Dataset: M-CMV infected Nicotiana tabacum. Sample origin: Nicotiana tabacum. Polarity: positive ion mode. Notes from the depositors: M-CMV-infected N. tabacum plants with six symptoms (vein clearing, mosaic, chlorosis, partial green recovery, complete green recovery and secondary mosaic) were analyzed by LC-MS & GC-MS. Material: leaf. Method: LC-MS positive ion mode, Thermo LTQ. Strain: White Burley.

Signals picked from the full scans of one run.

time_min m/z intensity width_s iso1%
3.56 518.3 6.0e4 4 -
3.56 302.2 4.7e4 2 -
3.56 523.5 4.6e4 2 33
3.56 90.1 1.7e4 49 -
3.56 432.3 1.3e4 13 -
3.56 506.3 1.3e4 7 -
3.56 843.4 1.3e4 8 -
3.56 816.8 1.2e4 3 -
3.57 178.2 4.6e4 2 -
3.57 347.3 2.7e4 2 -
3.57 840.4 2.6e4 3 -
3.57 320.2 1.8e4 3 -
3.57 604.4 1.4e4 6 -
3.57 248.2 1.2e4 3 -
3.57 479.8 1.2e4 4 -
3.58 355.3 3.0e4 5 33
3.58 512.3 2.6e4 4 -
3.58 166.2 5.3e4 2 -
3.58 449.9 3.4e4 2 -
3.58 405.4 3.3e4 3 -
3.58 712.4 3.2e4 2 58
3.58 612.1 3.1e4 4 -
3.58 613.2 2.8e4 4 -
3.58 299.3 2.4e4 2 -
3.58 294.3 1.7e4 2 -
3.58 457.3 1.6e4 3 -
3.58 495.3 1.5e4 4 -
3.58 341.3 1.5e4 7 -
3.58 346.4 1.4e4 6 -
3.59 406.2 4.6e4 2 -
3.59 611.0 4.3e4 3 -
3.59 595.3 3.7e4 3 42
3.59 689.6 3.5e4 3 -
3.59 388.2 3.1e4 2 -
3.59 327.4 3.0e4 2 -
3.59 451.0 3.0e4 3 -
3.59 711.4 2.5e4 2 -
3.59 227.2 2.1e4 3 -
3.59 353.4 1.9e4 5 -
3.59 470.5 1.9e4 2 -
3.59 404.5 1.7e4 4 -
3.59 597.4 1.2e4 10 -
3.60 235.0 5.8e4 2 -
3.60 423.4 5.7e4 2 32
3.60 418.2 5.4e4 2 31
3.60 220.2 3.5e4 2 -
3.60 485.4 3.4e4 4 39
3.60 337.3 3.2e4 2 -
3.60 226.2 2.5e4 5 -
3.60 617.2 2.3e4 3 -
3.60 449.2 2.3e4 4 -
3.60 338.3 2.2e4 1 -
3.60 363.5 1.9e4 2 -
3.60 430.5 1.9e4 4 -
3.60 429.5 1.8e4 4 -
3.60 598.2 1.7e4 2 -
3.60 221.1 1.7e4 3 -
3.60 359.4 1.6e4 4 -
3.60 580.5 1.6e4 3 -
3.60 354.3 1.6e4 5 -
3.60 510.7 1.4e4 3 -
3.60 336.2 1.2e4 4 -
3.60 497.3 1.2e4 4 -
3.60 415.3 6.5e4 2 -
3.60 541.4 6.4e4 2 -
3.60 134.2 6.2e4 4 -
3.60 219.1 5.9e4 2 -
3.60 447.1 4.6e4 4 -
3.60 165.3 4.5e4 2 -
3.60 445.1 4.1e4 2 -
3.60 502.4 3.7e4 2 -
3.60 983.5 3.7e4 2 56
3.60 417.3 3.0e4 2 -
3.60 137.1 2.7e4 4 -
3.60 405.2 2.6e4 4 -
3.60 504.0 2.5e4 5 -
3.60 543.5 2.3e4 3 -
3.60 462.0 2.0e4 8 -
3.60 857.4 1.9e4 9 47
3.60 870.2 1.9e4 2 -
3.60 421.3 1.8e4 4 -
3.60 352.2 1.8e4 2 -
3.60 398.4 1.7e4 3 -
3.60 593.4 1.7e4 4 -
3.60 381.2 1.5e4 5 -
3.60 810.7 1.5e4 4 70
3.60 665.2 1.5e4 3 -
3.60 475.6 1.4e4 5 -
3.60 809.6 1.3e4 3 -
3.60 831.1 1.3e4 1 -
3.60 655.4 1.3e4 1 -
3.60 474.4 1.2e4 6 -
3.60 351.3 1.2e4 3 -
3.60 633.3 1.2e4 2 -
3.60 107.0 1.2e4 16 -
3.60 399.1 1.2e4 3 -
3.61 446.1 6.9e4 3 -
3.61 520.2 5.4e4 2 55
3.61 164.2 4.2e4 31 -
3.61 233.2 4.2e4 2 -
3.61 448.3 3.7e4 4 -
3.61 331.3 3.7e4 4 -
3.61 434.2 3.5e4 2 -
3.61 413.4 3.5e4 4 -
3.61 323.3 3.3e4 2 -
3.61 345.3 3.1e4 2 -
3.61 594.2 3.1e4 3 -
3.61 525.4 2.7e4 2 -
3.61 526.3 2.6e4 2 29
3.61 330.4 2.5e4 2 -
3.61 444.3 2.1e4 3 -
3.61 506.4 1.9e4 2 -
3.61 340.3 1.8e4 3 -
3.61 703.3 1.7e4 6 -
3.61 796.3 1.6e4 2 -
3.61 297.3 1.4e4 4 -
3.61 427.5 1.3e4 1 -
3.61 677.3 1.3e4 5 -
3.61 682.8 1.2e4 3 -
3.62 610.1 2.2e4 2 -
3.62 443.4 1.5e4 2 -
3.62 817.6 1.3e4 6 -
3.62 409.4 1.3e4 4 -
3.62 482.2 5.3e4 2 42
3.62 329.5 2.3e4 5 -
3.62 886.2 1.7e4 2 -
3.62 140.1 1.7e4 4 -
3.62 375.3 1.6e4 5 -
3.62 272.3 1.5e4 5 -
3.63 174.3 4.7e4 2 -
3.63 385.3 4.0e4 2 -
3.63 357.4 3.7e4 2 -
3.63 285.3 3.4e4 2 -
3.63 335.2 2.0e4 3 -
3.63 481.6 1.9e4 3 -
3.63 696.4 1.6e4 3 32
3.63 260.2 1.5e4 4 -
3.63 458.5 1.3e4 8 -
3.63 698.3 1.3e4 8 -
3.63 332.4 1.2e4 2 -
3.64 722.5 5.4e4 2 46
3.64 380.3 4.6e4 2 -
3.64 225.1 2.6e4 3 -
3.64 431.9 2.5e4 5 -
3.64 343.3 1.9e4 2 -
3.64 242.1 1.6e4 2 -
3.64 547.4 1.2e4 3 40
3.65 686.3 4.3e4 2 -
3.65 666.2 2.2e4 2 35
3.66 299.3 1.7e4 2 -
3.66 104.0 1.5e4 35 -
3.66 370.3 1.3e4 7 -
3.67 235.2 5.1e4 2 -
3.67 253.2 4.6e4 2 -
3.67 327.3 2.9e4 1 -
3.67 414.6 2.8e4 3 -
3.67 303.5 2.1e4 9 -
3.67 887.3 1.5e4 2 65
3.67 300.3 1.5e4 3 -
3.67 264.1 1.4e4 4 -
3.67 252.4 1.3e4 3 -
3.67 750.3 4.4e4 2 38
3.67 306.4 4.2e4 2 -
3.67 552.2 4.1e4 2 35
3.67 309.3 3.6e4 2 27
3.67 535.5 3.3e4 5 -
3.67 447.5 2.1e4 3 -
3.67 755.5 2.0e4 1 49
3.67 557.5 1.6e4 4 -
3.67 466.3 1.3e4 6 -
3.67 334.2 1.2e4 5 -
3.68 861.6 4.0e4 2 78
3.68 519.2 3.1e4 3 -
3.68 838.6 2.5e4 3 -
3.69 388.3 5.6e4 2 -
3.69 389.2 2.6e4 3 -
3.69 759.5 1.7e4 10 -
3.69 859.6 1.7e4 4 -
3.69 92.1 1.4e4 8 -
3.69 662.3 1.4e4 3 -
3.69 272.1 1.4e4 11 -
3.69 230.1 3.4e4 2 -
3.69 379.4 3.0e4 3 36
3.69 378.3 1.9e4 4 -
3.69 661.3 1.4e4 4 -
3.69 511.6 1.3e4 3 -
3.69 339.4 1.2e4 3 -
3.69 377.3 1.2e4 3 -
3.70 472.3 3.2e4 2 -
3.70 190.1 2.4e4 2 -
3.70 855.4 2.2e4 4 59
3.70 843.3 1.8e4 4 -
3.70 224.1 1.7e4 9 -
3.70 477.5 1.4e4 2 -
3.70 772.5 1.2e4 5 -
3.70 408.2 1.2e4 4 -
3.70 936.7 1.2e4 4 76
3.71 787.4 3.3e4 2 66
3.71 145.1 2.5e4 3 -
3.71 708.5 2.3e4 3 34
